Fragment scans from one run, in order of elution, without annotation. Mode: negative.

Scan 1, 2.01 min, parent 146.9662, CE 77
45.9936 [5]
61.9885 [100]
67.9465 [4]
131.9158 [3]
146.9673 [3]

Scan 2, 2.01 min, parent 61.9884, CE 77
45.9935 [6]
61.9885 [100]

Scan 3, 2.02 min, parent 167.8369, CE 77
64.8939 [3]
132.8681 [100]
150.0558 [3]
167.8373 [9]

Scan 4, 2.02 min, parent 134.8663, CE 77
99.9264 [6]
107.8758 [1]
134.8657 [100]

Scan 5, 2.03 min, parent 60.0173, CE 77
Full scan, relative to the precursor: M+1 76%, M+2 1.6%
60.0173 [100]

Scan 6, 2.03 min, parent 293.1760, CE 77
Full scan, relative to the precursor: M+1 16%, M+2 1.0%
71.0138 [7]
96.9604 [4]
192.1154 [8]
220.1471 [54]
221.1550 [100]
236.1055 [51]
274.8815 [5]
293.1788 [3]

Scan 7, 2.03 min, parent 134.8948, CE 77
99.9258 [11]
134.8947 [100]

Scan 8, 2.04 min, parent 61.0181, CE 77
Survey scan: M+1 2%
61.0182 [100]

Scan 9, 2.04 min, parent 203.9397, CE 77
68.7924 [30]
104.5339 [29]
106.0413 [100]
147.0481 [27]
175.0694 [31]

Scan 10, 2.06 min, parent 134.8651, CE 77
99.9260 [5]
102.9953 [1]
111.0454 [1]
134.8656 [100]

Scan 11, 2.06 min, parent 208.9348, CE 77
56.2977 [100]
58.3372 [76]
62.3143 [94]
75.5697 [97]
88.5281 [88]
100.8618 [90]
142.6202 [93]

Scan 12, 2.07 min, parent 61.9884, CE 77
45.9935 [7]
61.9885 [100]

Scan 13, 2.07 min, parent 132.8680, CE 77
59.0530 [1]
65.0149 [3]
132.8681 [100]

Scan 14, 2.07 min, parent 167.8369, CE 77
66.0886 [3]
132.8680 [100]
150.0563 [4]
167.8370 [10]

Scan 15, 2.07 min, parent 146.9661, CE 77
42.9061 [3]
43.0204 [3]
45.9937 [4]
61.9885 [100]

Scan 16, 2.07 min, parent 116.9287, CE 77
90.0105 [5]
99.9260 [39]
116.9286 [100]

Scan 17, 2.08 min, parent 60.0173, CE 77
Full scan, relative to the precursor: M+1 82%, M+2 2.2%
59.0140 [1]
60.0173 [100]

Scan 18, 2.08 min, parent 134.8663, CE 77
99.9261 [4]
113.8914 [2]
134.8656 [100]

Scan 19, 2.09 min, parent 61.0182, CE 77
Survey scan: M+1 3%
61.0182 [100]

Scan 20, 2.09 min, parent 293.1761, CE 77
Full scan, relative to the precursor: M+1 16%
71.0141 [5]
96.9604 [4]
148.0534 [2]
192.1161 [7]
218.0955 [3]
220.1472 [57]
221.1550 [100]
236.0749 [3]
236.1055 [64]
274.8812 [6]
293.1793 [5]

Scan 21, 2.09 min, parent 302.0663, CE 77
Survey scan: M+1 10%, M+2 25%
61.3155 [77]
86.0438 [100]
108.5909 [84]
219.3114 [85]

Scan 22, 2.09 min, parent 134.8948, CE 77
44.9418 [4]
99.9084 [4]
99.9261 [11]
128.0480 [4]
134.8947 [100]

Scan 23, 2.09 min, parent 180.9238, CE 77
41.0145 [27]
83.0252 [100]
99.8979 [21]
149.1747 [21]

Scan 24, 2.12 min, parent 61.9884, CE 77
45.9935 [7]
61.9885 [100]

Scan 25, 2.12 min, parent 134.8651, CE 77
43.2416 [1]
99.9261 [5]
134.8656 [100]

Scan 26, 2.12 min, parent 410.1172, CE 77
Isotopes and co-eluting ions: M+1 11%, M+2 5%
61.9887 [94]
153.0423 [100]
177.1365 [41]
191.1241 [42]
300.6750 [44]

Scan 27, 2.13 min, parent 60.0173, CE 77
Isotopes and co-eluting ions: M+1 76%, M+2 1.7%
60.0173 [100]

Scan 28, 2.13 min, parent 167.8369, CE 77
46.8902 [3]
49.6566 [2]
58.5404 [3]
71.8934 [2]
82.8411 [2]
99.7278 [2]
102.1681 [3]
132.8681 [100]
140.2440 [3]
140.3178 [3]
167.8369 [13]

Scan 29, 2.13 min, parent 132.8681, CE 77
65.0146 [4]
91.0309 [2]
106.0418 [2]
126.8514 [2]
132.8681 [100]

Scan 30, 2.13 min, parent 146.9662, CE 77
45.9935 [5]
50.6655 [3]
54.1771 [3]
61.9885 [100]
68.5788 [2]
105.0462 [3]
108.7991 [3]

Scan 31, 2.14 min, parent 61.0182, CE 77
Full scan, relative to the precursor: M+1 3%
61.0182 [100]

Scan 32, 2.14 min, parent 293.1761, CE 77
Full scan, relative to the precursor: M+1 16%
71.0139 [5]
96.9601 [3]
192.1161 [9]
218.0964 [2]
220.1472 [49]
221.1548 [100]
236.1058 [58]
274.8825 [5]
293.1789 [4]

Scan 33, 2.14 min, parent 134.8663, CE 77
99.9262 [6]
134.8657 [100]

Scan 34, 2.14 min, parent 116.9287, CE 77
45.3130 [4]
47.5186 [4]
99.9261 [44]
116.9288 [100]

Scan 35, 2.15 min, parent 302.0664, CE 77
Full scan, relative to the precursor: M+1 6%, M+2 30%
135.7972 [100]
244.2473 [96]

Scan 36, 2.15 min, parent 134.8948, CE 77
46.9683 [3]
92.0256 [4]
99.9260 [8]
134.8948 [100]

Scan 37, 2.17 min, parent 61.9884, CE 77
45.9935 [7]
61.9884 [100]

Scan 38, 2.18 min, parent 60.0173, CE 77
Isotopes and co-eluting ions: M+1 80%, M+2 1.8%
59.9856 [1]
60.0173 [100]

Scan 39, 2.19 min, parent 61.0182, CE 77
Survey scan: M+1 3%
61.0182 [100]

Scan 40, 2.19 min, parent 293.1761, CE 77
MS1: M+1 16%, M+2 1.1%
71.0140 [5]
96.9603 [4]
148.0533 [2]
192.1166 [6]
220.1470 [47]
220.1740 [2]
221.1549 [100]
236.1056 [54]
274.8819 [4]
293.1757 [4]

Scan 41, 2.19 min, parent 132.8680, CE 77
65.0147 [3]
106.0411 [3]
132.8681 [100]

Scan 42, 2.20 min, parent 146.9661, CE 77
45.9936 [3]
61.9884 [100]
94.4481 [2]
107.2395 [2]
113.7375 [2]
129.5396 [2]

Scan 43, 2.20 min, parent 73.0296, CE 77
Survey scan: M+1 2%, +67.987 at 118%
52.6031 [2]
73.0296 [100]

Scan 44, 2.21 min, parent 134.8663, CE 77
92.0256 [5]
99.9259 [4]
134.8656 [100]

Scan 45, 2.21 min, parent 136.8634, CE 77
133.9896 [4]
136.8629 [100]

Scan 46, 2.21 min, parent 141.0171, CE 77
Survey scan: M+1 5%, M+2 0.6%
59.0139 [100]

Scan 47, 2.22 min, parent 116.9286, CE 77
42.5496 [3]
43.6480 [3]
56.5919 [3]
64.8501 [4]
71.0506 [5]
80.2507 [4]
99.9259 [33]
116.9287 [100]

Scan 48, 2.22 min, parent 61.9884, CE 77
45.9935 [7]
61.9885 [100]

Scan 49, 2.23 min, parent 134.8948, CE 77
54.8999 [4]
83.0758 [5]
92.0254 [18]
99.9259 [15]
134.8946 [100]

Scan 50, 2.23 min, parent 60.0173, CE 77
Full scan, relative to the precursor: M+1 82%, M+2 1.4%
60.0173 [100]

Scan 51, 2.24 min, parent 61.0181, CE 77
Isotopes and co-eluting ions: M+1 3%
61.0181 [100]

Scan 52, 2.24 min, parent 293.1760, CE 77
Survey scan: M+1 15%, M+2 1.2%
71.0140 [6]
96.9603 [3]
192.1152 [9]
193.1603 [3]
220.1471 [50]
221.1549 [100]
236.1056 [56]
274.8811 [7]
293.1783 [4]

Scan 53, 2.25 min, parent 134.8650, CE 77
41.9058 [1]
60.0626 [2]
65.0144 [2]
92.0257 [9]
99.9262 [6]
134.8657 [100]

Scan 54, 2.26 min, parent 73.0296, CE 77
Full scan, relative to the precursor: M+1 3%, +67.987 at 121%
63.8542 [3]
73.0296 [100]

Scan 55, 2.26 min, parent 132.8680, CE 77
65.0146 [4]
104.9819 [1]
111.9878 [2]
132.8681 [100]

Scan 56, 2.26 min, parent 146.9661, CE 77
45.9937 [5]
61.9885 [100]
62.1068 [2]
103.2550 [2]

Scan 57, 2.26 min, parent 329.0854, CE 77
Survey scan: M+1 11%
59.9810 [63]
62.8125 [65]
79.6997 [76]
88.3485 [69]
176.5486 [100]
238.5516 [85]
242.2930 [70]

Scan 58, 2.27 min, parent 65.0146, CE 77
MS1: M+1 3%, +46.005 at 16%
43.4679 [2]
65.0146 [100]

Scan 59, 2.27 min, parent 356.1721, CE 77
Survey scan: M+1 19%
52.1963 [100]
52.4365 [84]
77.8015 [88]
103.1048 [90]
150.9244 [84]

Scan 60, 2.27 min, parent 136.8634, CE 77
99.9263 [6]
136.8630 [100]

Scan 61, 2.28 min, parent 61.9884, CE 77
45.9935 [6]
61.9885 [100]

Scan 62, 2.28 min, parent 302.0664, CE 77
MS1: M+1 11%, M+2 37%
50.5349 [86]
66.2403 [74]
84.7568 [83]
125.4446 [71]
141.0120 [72]
198.2083 [80]
254.9998 [76]
271.6868 [90]
287.4250 [100]

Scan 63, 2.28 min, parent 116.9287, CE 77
44.5662 [4]
49.0165 [4]
69.7065 [4]
99.9259 [39]
116.9288 [100]

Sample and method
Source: Escherichia coli
Instrument: Thermo Orbitrap Exploris 240
Preparation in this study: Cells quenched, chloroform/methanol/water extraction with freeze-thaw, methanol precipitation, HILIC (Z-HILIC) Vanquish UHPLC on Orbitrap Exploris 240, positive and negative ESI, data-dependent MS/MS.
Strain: clinical isolate
Treatment: untreated growth control
Time: 4 h
Material: bacterial cell pellet
Dataset: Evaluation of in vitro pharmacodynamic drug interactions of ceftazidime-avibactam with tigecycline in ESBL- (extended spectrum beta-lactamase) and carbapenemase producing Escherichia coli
